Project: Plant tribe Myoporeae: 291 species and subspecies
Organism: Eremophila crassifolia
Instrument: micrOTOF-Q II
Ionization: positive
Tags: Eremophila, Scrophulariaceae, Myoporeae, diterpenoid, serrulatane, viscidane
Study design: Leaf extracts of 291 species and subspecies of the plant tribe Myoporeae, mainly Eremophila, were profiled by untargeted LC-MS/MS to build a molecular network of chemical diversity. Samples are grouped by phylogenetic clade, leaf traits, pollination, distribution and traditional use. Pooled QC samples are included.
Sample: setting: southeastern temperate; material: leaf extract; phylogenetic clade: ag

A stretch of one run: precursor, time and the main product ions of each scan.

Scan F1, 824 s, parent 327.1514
| m/z | abundance |
| ---: | ---: |
| 95.0859 | 8 |
| 215.0686 | 11 |
| 229.0894 | 6 |
| 263.1400 | 6 |
| 268.0712 | 8 |
| 284.0615 | 4 |
| 285.0701 | 22 |
| 296.0656 | 4 |
| 299.0507 | 5 |
| 313.0680 | 100 |
| 314.0759 | 67 |
| 315.0824 | 6 |

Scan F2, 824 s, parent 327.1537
| m/z | abundance |
| ---: | ---: |
| 169.1007 | 5 |
| 215.0669 | 8 |
| 229.0776 | 5 |
| 268.0736 | 9 |
| 269.0635 | 5 |
| 284.0868 | 7 |
| 285.0742 | 23 |
| 291.1736 | 4 |
| 297.0892 | 5 |
| 313.0732 | 100 |
| 314.0768 | 70 |
| 315.0523 | 4 |

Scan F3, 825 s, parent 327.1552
| m/z | abundance |
| ---: | ---: |
| 67.0534 | 7 |
| 69.0642 | 4 |
| 95.0854 | 18 |
| 211.0723 | 5 |
| 215.0738 | 12 |
| 227.0623 | 4 |
| 229.0504 | 8 |
| 229.2222 | 4 |
| 241.1615 | 5 |
| 249.1162 | 4 |
| 257.0697 | 4 |
| 284.0610 | 5 |
| 285.0742 | 19 |
| 286.0775 | 6 |
| 313.0683 | 100 |
| 314.0771 | 59 |

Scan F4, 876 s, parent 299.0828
| m/z | abundance |
| ---: | ---: |
| 167.0332 | 65 |
| 168.0600 | 23 |
| 256.0719 | 100 |
| 284.0708 | 82 |
| 296.2260 | 24 |

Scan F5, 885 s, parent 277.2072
| m/z | abundance |
| ---: | ---: |
| 67.0541 | 15 |
| 69.0716 | 5 |
| 77.0350 | 6 |
| 79.0544 | 73 |
| 80.0558 | 9 |
| 81.0280 | 7 |
| 81.0693 | 21 |
| 83.0801 | 8 |
| 85.0627 | 10 |
| 91.0547 | 27 |
| 93.0704 | 100 |
| 94.0808 | 7 |
| 95.0839 | 20 |
| 105.0691 | 12 |
| 107.0847 | 42 |
| 108.0934 | 5 |
| 119.0850 | 11 |
| 121.1001 | 46 |
| 122.1061 | 9 |
| 123.1157 | 10 |
| 135.1158 | 26 |
| 149.1351 | 14 |

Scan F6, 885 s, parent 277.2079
| m/z | abundance |
| ---: | ---: |
| 67.0543 | 20 |
| 69.0689 | 21 |
| 77.0349 | 19 |
| 79.0546 | 54 |
| 81.0691 | 24 |
| 83.0870 | 11 |
| 91.0517 | 30 |
| 93.0699 | 100 |
| 94.0727 | 16 |
| 95.0848 | 37 |
| 105.0712 | 12 |
| 107.0843 | 40 |
| 109.0995 | 15 |
| 119.0852 | 7 |
| 121.1021 | 49 |
| 131.0845 | 10 |
| 133.1001 | 15 |
| 135.1151 | 33 |
| 136.1276 | 6 |
| 147.1157 | 5 |
| 149.1351 | 13 |

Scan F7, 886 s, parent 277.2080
| m/z | abundance |
| ---: | ---: |
| 67.0547 | 15 |
| 69.0724 | 20 |
| 77.0376 | 18 |
| 79.0540 | 58 |
| 81.0714 | 19 |
| 83.0490 | 6 |
| 83.0832 | 13 |
| 91.0549 | 17 |
| 93.0691 | 100 |
| 94.0736 | 11 |
| 95.0851 | 22 |
| 105.0710 | 12 |
| 107.0849 | 52 |
| 109.1006 | 6 |
| 119.0838 | 13 |
| 120.0975 | 6 |
| 121.1010 | 36 |
| 133.1029 | 12 |
| 135.1156 | 26 |
| 137.0924 | 8 |
| 149.1281 | 6 |
| 171.1166 | 6 |

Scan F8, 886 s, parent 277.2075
| m/z | abundance |
| ---: | ---: |
| 65.0386 | 7 |
| 67.0520 | 26 |
| 69.0707 | 10 |
| 77.0380 | 14 |
| 79.0535 | 86 |
| 81.0679 | 24 |
| 91.0554 | 26 |
| 93.0696 | 100 |
| 94.0736 | 14 |
| 95.0859 | 27 |
| 105.0444 | 8 |
| 105.0672 | 13 |
| 107.0854 | 62 |
| 109.1028 | 9 |
| 121.1011 | 23 |
| 123.1135 | 8 |
| 129.0636 | 8 |
| 133.0982 | 13 |
| 135.1160 | 40 |
| 136.1312 | 8 |
| 147.1209 | 7 |
| 149.1311 | 12 |

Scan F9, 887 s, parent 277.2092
| m/z | abundance |
| ---: | ---: |
| 69.0684 | 7 |
| 77.0384 | 15 |
| 79.0531 | 43 |
| 79.0933 | 6 |
| 81.0692 | 34 |
| 91.0539 | 27 |
| 93.0695 | 100 |
| 94.0765 | 6 |
| 95.0492 | 6 |
| 95.0853 | 18 |
| 105.0665 | 10 |
| 107.0859 | 48 |
| 109.0647 | 7 |
| 109.0995 | 7 |
| 119.0849 | 14 |
| 121.1003 | 41 |
| 133.1006 | 17 |
| 135.1197 | 28 |
| 141.0989 | 6 |
| 147.1144 | 7 |
| 149.1293 | 7 |
| 161.1438 | 5 |

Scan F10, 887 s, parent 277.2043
| m/z | abundance |
| ---: | ---: |
| 65.0503 | 5 |
| 67.0578 | 7 |
| 69.0696 | 9 |
| 77.0391 | 17 |
| 79.0534 | 51 |
| 81.0713 | 24 |
| 83.0854 | 9 |
| 91.0525 | 33 |
| 93.0694 | 100 |
| 94.0702 | 15 |
| 95.0843 | 19 |
| 105.0692 | 8 |
| 107.0868 | 39 |
| 109.1000 | 13 |
| 121.1009 | 22 |
| 124.1215 | 5 |
| 133.1010 | 7 |
| 135.1162 | 33 |
| 136.1205 | 5 |
| 147.1172 | 5 |
| 149.1315 | 10 |
| 233.1916 | 5 |

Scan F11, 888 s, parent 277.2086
| m/z | abundance |
| ---: | ---: |
| 67.0534 | 17 |
| 69.0686 | 21 |
| 70.0719 | 10 |
| 77.0392 | 8 |
| 79.0550 | 58 |
| 80.0575 | 8 |
| 81.0695 | 35 |
| 91.0538 | 15 |
| 93.0695 | 100 |
| 94.0749 | 10 |
| 95.0471 | 9 |
| 95.0837 | 19 |
| 97.0996 | 7 |
| 105.0703 | 11 |
| 107.0847 | 47 |
| 109.1021 | 13 |
| 119.0833 | 12 |
| 121.0999 | 18 |
| 122.1081 | 7 |
| 133.0992 | 10 |
| 135.1159 | 26 |
| 149.1279 | 8 |

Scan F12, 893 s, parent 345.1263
| m/z | abundance |
| ---: | ---: |
| 181.0506 | 100 |
| 182.0524 | 13 |
| 191.0686 | 35 |
| 192.0713 | 5 |
